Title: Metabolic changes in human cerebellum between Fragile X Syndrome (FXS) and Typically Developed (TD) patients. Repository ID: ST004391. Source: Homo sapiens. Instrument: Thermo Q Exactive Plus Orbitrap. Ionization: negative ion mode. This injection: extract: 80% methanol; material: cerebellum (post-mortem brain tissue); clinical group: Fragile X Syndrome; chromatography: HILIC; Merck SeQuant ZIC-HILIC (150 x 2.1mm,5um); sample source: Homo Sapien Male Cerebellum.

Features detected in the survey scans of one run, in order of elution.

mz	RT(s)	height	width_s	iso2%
174.067	926	4.2e4	16	-
147.030	926	4.2e4	7	-
160.062	926	4.0e4	9	-
108.056	926	3.9e4	16	-
213.089	926	3.9e4	10	-
229.084	926	3.8e4	6	-
104.024	926	3.6e4	7	-
165.077	926	3.5e4	6	-
177.041	926	3.4e4	7	-
126.030	926	3.4e4	25	-
84.019	926	3.4e4	6	-
154.061	926	3.4e4	7	-
98.035	926	3.4e4	7	-
126.055	926	3.3e4	176	-
133.059	926	3.1e4	15	-
180.077	926	3.1e4	7	-
176.057	926	3.0e4	6	-
196.062	926	3.0e4	7	-
76.003	926	2.9e4	7	-
116.034	926	2.6e4	28	-
190.062	926	2.6e4	7	-
237.090	926	2.5e4	10	-
158.071	926	2.3e4	7	-
230.068	926	2.3e4	4	-
119.060	926	2.3e4	6	-
176.082	926	2.2e4	6	-
203.057	926	2.2e4	9	-
127.014	926	2.1e4	9	-
155.045	926	2.1e4	7	-
220.084	926	2.0e4	6	-
234.100	926	1.9e4	7	-
97.028	928	3.8e4	9	-
142.040	928	2.2e4	7	-
147.055	928	2.0e4	7	-
151.039	929	2.7e4	16	-
156.066	929	2.3e4	7	-
99.044	929	2.2e4	67	-
138.019	931	2.0e4	6	-
150.001	931	1.9e4	13	-
218.864	931	1.9e4	9	-
